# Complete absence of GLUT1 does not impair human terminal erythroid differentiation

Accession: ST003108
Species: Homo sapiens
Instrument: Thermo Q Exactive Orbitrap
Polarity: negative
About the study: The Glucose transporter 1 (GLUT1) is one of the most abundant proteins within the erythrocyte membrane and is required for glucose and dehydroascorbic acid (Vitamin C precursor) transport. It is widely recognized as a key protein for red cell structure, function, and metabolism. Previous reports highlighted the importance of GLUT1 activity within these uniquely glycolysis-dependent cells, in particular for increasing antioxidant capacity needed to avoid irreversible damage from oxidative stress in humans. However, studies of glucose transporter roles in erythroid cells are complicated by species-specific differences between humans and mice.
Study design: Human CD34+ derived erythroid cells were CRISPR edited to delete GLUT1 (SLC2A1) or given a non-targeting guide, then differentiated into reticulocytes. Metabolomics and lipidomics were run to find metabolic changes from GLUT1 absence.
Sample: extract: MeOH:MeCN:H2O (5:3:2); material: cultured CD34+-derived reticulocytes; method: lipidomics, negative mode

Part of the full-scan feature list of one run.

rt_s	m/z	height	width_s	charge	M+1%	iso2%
89	157.0347	4.2e4	44	-	-	-
90	381.1657	1.7e5	4	-	-	-
90	221.1176	1.4e5	4	-	-	-
90	220.1465	1.1e5	4	-	-	-
90	161.9125	1.0e5	5	-	-	-
90	191.1067	9.9e4	4	-	-	-
90	144.1097	6.0e4	5	-	-	-
90	155.0702	6.0e4	5	-	-	-
91	345.1680	1.3e5	4	-	-	-
91	219.1748	1.1e5	5	-	-	-
91	235.9781	9.9e4	11	-	-	-
91	1026.1584	8.3e4	5	-	-	-
91	157.0972	7.9e4	76	-	-	-
91	593.1211	7.8e4	5	-	-	-
91	209.1290	7.3e4	80	-	-	-
91	168.1020	6.5e4	14	-	-	-
91	242.1759	4.8e4	32	-	-	-
91	126.0548	4.5e4	10	-	-	-
91	216.1236	4.0e4	17	-	-	-
91	171.1130	3.5e4	28	-	-	-
91	166.9927	3.2e4	136	-	-	-
92	211.1334	8.6e4	12	-	-	-
92	211.1083	7.6e4	166	-	-	-
92	223.1447	4.5e4	113	-	-	-
92	182.0087	2.3e4	49	-	-	-
93	236.9767	1.1e5	100	-	-	-
93	866.5384	9.6e4	3	-	-	-
93	161.0445	3.6e4	45	-	-	-
93	190.9852	2.9e4	44	-	-	-
93	248.1403	2.2e4	50	-	-	-
93	238.9127	2.1e4	9	-	-	-
93	164.0204	2.0e4	37	-	-	-
93	194.0928	1.8e4	10	-	-	-
93	142.0862	1.5e4	28	-	-	-
93	134.0347	1.4e4	4	-	-	-
93	204.9033	1.4e4	12	-	-	-
93	439.3176	3.4e4	2	-	-	-
93	174.9916	2.9e4	23	-	-	-
93	222.1244	2.4e4	33	-	-	-
93	186.1128	2.3e4	51	-	-	-
